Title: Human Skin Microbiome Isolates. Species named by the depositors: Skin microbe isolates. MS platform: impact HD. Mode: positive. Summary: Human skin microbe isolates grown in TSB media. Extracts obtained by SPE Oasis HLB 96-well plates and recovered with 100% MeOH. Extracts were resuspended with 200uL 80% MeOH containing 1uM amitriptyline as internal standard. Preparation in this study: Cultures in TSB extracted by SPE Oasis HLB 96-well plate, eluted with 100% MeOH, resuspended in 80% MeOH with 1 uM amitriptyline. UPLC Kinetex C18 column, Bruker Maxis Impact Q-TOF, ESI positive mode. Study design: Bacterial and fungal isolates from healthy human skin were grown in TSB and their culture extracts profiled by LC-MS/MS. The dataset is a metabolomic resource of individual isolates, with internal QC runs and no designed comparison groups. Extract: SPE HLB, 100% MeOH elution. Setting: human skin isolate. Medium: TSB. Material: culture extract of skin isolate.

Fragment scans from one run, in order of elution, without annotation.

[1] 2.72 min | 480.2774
70.030 17, 120.053 17, 127.060 20, 129.076 16, 155.058 100,
183.129 64, 211.126 11, 217.116 11, 226.138 14, 240.155 21,
244.150 13, 252.120 25, 337.214 49, 365.210 18

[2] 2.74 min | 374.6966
70.030 47, 116.043 49, 120.053 81, 129.076 99, 136.050 39,
155.058 37, 183.128 22, 217.116 75, 226.138 100, 244.150 62,
245.113 20, 279.121 27, 320.150 16, 337.213 22

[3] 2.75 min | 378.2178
70.030 23, 120.053 100, 127.060 18, 129.076 25, 147.089 22,
155.058 61, 183.129 34, 226.138 22, 244.150 92, 245.154 11,
252.119 18, 304.681 20, 337.214 40, 365.210 18

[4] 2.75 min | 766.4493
129.076 39, 155.058 42, 169.112 28, 197.109 24, 263.125 37,
268.152 22, 399.253 25, 496.285 19, 511.285 21, 564.313 19,
568.308 29, 763.448 58, 764.437 100, 766.448 77

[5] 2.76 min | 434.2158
70.030 20, 84.048 10, 110.043 44, 120.053 15, 129.076 46,
166.039 11, 176.097 9, 226.102 10, 251.136 14, 263.125 100,
264.128 18, 337.141 9, 355.153 12, 434.217 16

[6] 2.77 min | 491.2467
70.030 17, 72.046 5, 102.025 5, 120.053 5, 166.064 8,
181.076 6, 183.129 7, 201.104 18, 209.074 5, 211.126 6,
229.101 6, 263.125 100, 264.128 19, 279.121 5

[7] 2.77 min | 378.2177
70.030 22, 120.053 100, 127.060 15, 129.077 32, 147.089 19,
155.058 58, 183.129 31, 226.138 21, 244.150 83, 245.153 13,
252.120 17, 304.680 20, 337.213 33, 365.211 17

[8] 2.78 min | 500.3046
70.030 26, 86.064 24, 120.053 32, 127.060 44, 129.076 44,
132.054 24, 133.035 19, 155.058 56, 169.112 23, 183.129 22,
197.109 30, 201.119 35, 229.138 100, 286.163 37

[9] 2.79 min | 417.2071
70.030 15, 116.043 13, 120.053 21, 127.060 100, 128.063 9,
155.058 96, 156.061 9, 211.126 8, 217.116 6, 263.124 4,
274.142 5, 302.138 7

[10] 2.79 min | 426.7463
70.030 32, 120.053 20, 155.058 58, 169.112 22, 183.129 68,
197.109 21, 211.126 47, 215.121 26, 217.116 100, 244.150 65,
245.113 21, 252.119 30, 337.214 71, 365.210 36

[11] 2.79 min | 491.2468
70.030 44, 116.043 34, 120.053 16, 129.076 14, 136.050 47,
169.112 17, 183.129 56, 201.105 18, 211.126 43, 233.112 58,
261.109 27, 263.125 100, 264.128 17, 279.121 19

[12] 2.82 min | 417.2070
70.030 14, 116.043 12, 120.053 20, 127.060 100, 128.063 9,
155.058 95, 156.061 9, 217.117 5, 263.124 6, 274.141 4,
302.138 6

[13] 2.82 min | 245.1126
70.030 14, 98.030 6, 103.025 8, 120.053 54, 153.042 13,
154.050 100, 155.054 7, 172.090 20, 217.116 10, 245.113 9

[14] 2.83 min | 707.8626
197.109 9, 213.106 55, 214.109 7, 296.185 10, 298.165 25,
312.181 8, 369.242 9, 395.258 8, 397.238 65, 398.241 15,
468.314 14, 478.300 13, 496.310 100, 497.313 30

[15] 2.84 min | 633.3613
86.064 19, 183.129 89, 211.126 100, 242.135 24, 247.093 17,
292.117 72, 293.102 64, 310.129 55, 324.218 16, 339.193 59,
452.282 26, 520.274 51, 521.277 16, 633.362 87

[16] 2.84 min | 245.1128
70.030 14, 98.029 5, 103.025 7, 120.053 52, 153.043 12,
154.050 100, 155.054 6, 172.091 21, 217.116 8, 245.112 8

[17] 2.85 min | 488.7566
70.030 7, 116.043 8, 120.054 4, 136.051 17, 227.086 6,
229.138 100, 230.141 8, 235.128 14, 245.113 5

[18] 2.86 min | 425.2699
70.030 60, 86.065 20, 116.043 24, 120.054 27, 129.076 13,
136.051 20, 155.059 42, 169.112 72, 183.129 100, 197.074 19,
197.110 42, 211.126 74, 217.116 22, 244.151 21

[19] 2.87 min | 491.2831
70.030 18, 116.043 10, 120.054 8, 129.076 6, 136.050 48,
137.054 5, 183.129 4, 226.138 5, 227.086 6, 229.138 100,
230.141 16, 235.128 15, 244.114 5

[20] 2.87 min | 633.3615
70.030 15, 86.064 23, 183.129 93, 211.126 100, 242.135 24,
247.093 17, 292.117 72, 293.102 66, 310.129 56, 339.193 55,
452.282 21, 520.274 44, 521.277 16, 633.361 72

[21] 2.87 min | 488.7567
70.030 10, 116.043 9, 120.054 7, 136.050 20, 147.052 5,
197.109 9, 225.107 6, 227.086 7, 229.138 100, 230.142 7,
235.128 15, 244.114 13, 245.115 4

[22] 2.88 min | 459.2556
70.030 21, 98.030 7, 126.029 10, 169.112 35, 170.115 4,
195.094 5, 197.109 22, 263.125 100, 264.128 18, 360.183 71,
361.186 17

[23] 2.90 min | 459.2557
70.030 23, 98.029 8, 120.053 4, 126.028 9, 155.058 5,
169.112 36, 170.115 5, 195.093 5, 197.109 20, 263.125 100,
264.128 19, 360.183 64, 361.186 18

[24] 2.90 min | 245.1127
70.030 13, 98.030 20, 103.025 8, 120.053 83, 121.057 5,
153.042 13, 154.050 100, 155.053 6, 172.091 18, 217.116 7,
245.113 10

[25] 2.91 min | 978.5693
189.068 31, 244.115 100, 314.161 33, 357.168 29, 411.230 39,
440.243 55, 511.284 32, 539.317 30, 568.305 40, 735.444 51,
737.470 32, 753.418 50, 975.478 56, 976.561 74

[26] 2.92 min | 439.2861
70.030 20, 86.064 10, 98.030 8, 126.028 10, 183.129 23,
195.093 4, 211.126 14, 229.138 100, 230.141 15, 326.197 65,
327.200 13

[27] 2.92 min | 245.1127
70.030 14, 98.030 20, 103.025 9, 120.053 85, 121.057 6,
153.042 14, 154.050 100, 155.053 6, 172.091 16, 217.116 8,
245.113 9

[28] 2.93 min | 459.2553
70.030 25, 86.064 6, 98.030 7, 120.053 5, 126.028 10,
155.058 5, 169.112 36, 183.129 6, 195.093 6, 197.109 19,
263.125 100, 264.128 19, 360.183 67, 361.187 15

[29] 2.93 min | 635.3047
86.064 36, 120.054 74, 132.040 48, 155.058 39, 171.055 35,
177.081 100, 183.129 33, 187.052 30, 205.078 61, 211.127 30,
245.150 66, 273.146 32, 402.195 30, 476.246 54

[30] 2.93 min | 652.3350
70.030 8, 136.050 18, 183.129 22, 211.126 35, 212.129 5,
233.112 12, 261.109 10, 279.121 100, 280.124 17, 374.199 13,
442.192 12, 539.248 5, 652.334 21

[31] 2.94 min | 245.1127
70.030 16, 98.030 23, 103.025 10, 120.053 93, 121.057 7,
153.042 13, 154.050 100, 155.054 7, 172.090 17, 217.116 7,
245.113 9

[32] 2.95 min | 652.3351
70.030 10, 136.050 20, 183.129 24, 211.126 34, 212.129 5,
233.112 13, 261.109 10, 279.121 100, 280.125 18, 374.199 13,
442.193 12, 539.247 4, 652.335 17

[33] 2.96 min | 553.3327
70.030 6, 86.064 4, 155.095 4, 183.093 4, 195.093 4,
200.121 26, 228.118 7, 229.138 85, 230.141 12, 326.197 100,
327.200 24

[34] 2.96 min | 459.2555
70.031 30, 86.065 11, 98.030 7, 120.053 13, 126.028 12,
127.060 9, 129.076 9, 155.058 12, 169.112 39, 197.109 22,
263.125 100, 264.128 20, 360.183 62, 361.186 16

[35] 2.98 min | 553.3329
70.030 8, 86.064 5, 126.028 4, 155.095 4, 183.092 4,
195.094 4, 200.120 25, 228.118 6, 229.138 82, 230.141 11,
326.197 100, 327.200 22

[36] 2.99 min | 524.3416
70.030 48, 116.043 46, 120.053 69, 127.060 28, 136.050 97,
155.058 46, 169.111 93, 197.109 63, 215.121 34, 217.116 100,
233.112 82, 245.113 57, 261.109 77, 263.125 53

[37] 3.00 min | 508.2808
70.030 19, 120.053 16, 136.050 62, 155.058 22, 183.129 23,
217.116 42, 229.138 100, 230.141 18, 233.112 20, 244.150 55,
245.113 18, 261.109 19, 337.214 45, 365.210 30

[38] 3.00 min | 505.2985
70.030 23, 120.053 12, 136.050 63, 155.058 29, 183.129 26,
217.116 24, 229.138 100, 230.141 15, 233.112 9, 244.150 31,
249.144 13, 252.120 12, 337.213 27, 365.210 13

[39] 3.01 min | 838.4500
155.059 15, 183.129 18, 229.138 11, 230.098 36, 245.113 14,
252.120 15, 337.214 69, 338.217 12, 365.210 76, 366.213 16,
594.324 100, 595.327 35, 609.339 28, 838.450 80

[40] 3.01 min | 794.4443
183.129 34, 211.126 26, 229.102 25, 249.145 12, 292.117 33,
293.102 29, 310.128 44, 339.193 56, 410.270 12, 509.305 15,
520.274 100, 521.278 25, 566.328 13, 794.444 54

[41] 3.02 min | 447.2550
70.030 36, 86.064 18, 120.053 9, 141.078 96, 142.080 10,
166.064 11, 169.075 100, 170.079 13, 183.129 97, 184.132 13,
211.126 38, 279.157 24, 282.168 12, 376.215 27

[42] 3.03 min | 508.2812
70.030 14, 136.050 39, 155.058 15, 183.129 18, 217.116 19,
229.138 100, 230.141 16, 233.112 13, 244.150 20, 249.144 12,
261.109 10, 326.197 12, 337.215 21, 365.210 12

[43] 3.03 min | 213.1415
70.030 5, 72.010 13, 72.046 30, 84.048 18, 86.065 16,
98.029 5, 100.046 10, 113.007 10, 114.015 4, 114.063 22,
140.118 100, 168.117 21, 185.144 11, 213.143 7

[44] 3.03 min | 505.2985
70.031 40, 86.064 25, 120.054 37, 127.061 21, 129.076 26,
136.050 96, 155.059 59, 183.129 45, 211.090 24, 217.116 41,
229.138 100, 244.150 39, 337.214 45, 365.209 22

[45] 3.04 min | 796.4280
183.129 40, 211.126 31, 229.102 13, 242.135 11, 249.145 14,
277.142 13, 292.117 38, 293.102 38, 310.129 48, 339.193 59,
340.197 11, 520.274 100, 521.277 30, 794.443 35

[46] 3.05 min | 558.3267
70.030 8, 126.028 5, 136.050 4, 171.128 8, 195.093 6,
199.125 5, 263.125 99, 264.129 18, 360.183 100, 361.186 26

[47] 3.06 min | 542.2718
70.030 24, 84.048 12, 120.054 15, 129.076 17, 136.050 17,
169.112 36, 197.109 17, 217.116 14, 226.139 17, 263.125 100,
264.128 19, 326.161 12, 405.174 12, 540.312 18

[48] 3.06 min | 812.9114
166.064 14, 169.112 9, 244.114 9, 263.125 100, 264.128 16,
326.161 10, 341.172 9, 405.175 8, 588.302 9, 649.302 9,
681.842 12, 682.343 10, 781.414 8, 812.911 98

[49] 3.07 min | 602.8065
70.030 37, 104.024 31, 116.043 90, 120.053 37, 136.050 70,
159.090 35, 183.129 38, 217.116 63, 226.139 55, 227.086 100,
245.112 48, 263.125 51, 376.161 40, 489.266 47

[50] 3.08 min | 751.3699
136.050 16, 166.064 27, 169.112 23, 197.110 26, 233.112 31,
261.109 49, 263.125 81, 264.128 14, 326.161 58, 360.184 29,
461.235 20, 489.231 100, 490.234 30, 751.369 86

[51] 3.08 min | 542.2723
70.030 27, 120.053 18, 129.076 22, 136.050 18, 169.112 37,
183.129 17, 197.109 24, 208.079 25, 211.127 13, 215.121 16,
217.116 16, 226.138 20, 263.125 100, 264.128 18

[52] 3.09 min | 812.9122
211.126 16, 263.125 22, 268.153 15, 294.169 16, 312.181 73,
313.184 13, 330.192 79, 383.222 18, 431.244 35, 482.294 60,
483.297 14, 641.388 100, 642.391 33, 812.912 17

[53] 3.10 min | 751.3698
136.050 21, 166.065 33, 169.112 30, 197.109 35, 209.074 16,
233.112 40, 261.109 56, 263.125 91, 326.161 64, 360.183 35,
461.234 20, 489.231 100, 490.234 31, 751.368 80

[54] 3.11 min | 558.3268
70.030 9, 126.028 6, 171.128 8, 195.093 5, 199.125 5,
200.084 5, 206.099 13, 229.138 8, 263.125 98, 264.128 19,
360.183 100, 361.187 26

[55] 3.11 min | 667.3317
70.030 28, 116.043 86, 183.129 28, 185.072 42, 211.126 28,
217.116 100, 226.102 67, 226.138 51, 227.085 95, 233.079 50,
245.112 61, 263.125 27, 373.179 36, 520.274 38

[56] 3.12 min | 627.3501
155.058 91, 183.129 63, 211.126 32, 217.116 51, 229.138 49,
240.155 31, 245.113 35, 268.152 30, 337.214 85, 365.210 62,
383.221 53, 484.288 69, 512.284 56, 627.350 100

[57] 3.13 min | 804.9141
84.048 6, 129.076 11, 166.064 12, 226.138 7, 240.119 8,
263.125 100, 264.128 18, 326.161 6, 389.178 18, 588.303 7,
633.311 8, 673.846 7, 674.348 6, 804.914 79

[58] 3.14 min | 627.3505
155.058 81, 183.129 54, 211.126 31, 217.116 51, 229.138 30,
240.155 30, 245.113 35, 252.119 27, 268.152 27, 337.214 79,
365.210 61, 484.288 59, 512.284 57, 627.351 100

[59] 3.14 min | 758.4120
70.030 5, 199.089 10, 217.116 19, 227.086 28, 229.102 7,
245.113 15, 268.152 10, 302.160 20, 344.172 100, 345.176 18,
491.248 7, 588.302 31, 589.305 11, 758.411 9

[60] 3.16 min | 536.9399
70.030 21, 84.048 15, 120.053 14, 129.076 22, 136.050 13,
169.112 25, 197.109 12, 217.116 13, 226.138 22, 240.119 11,
263.125 100, 264.128 19, 326.161 11, 389.178 16
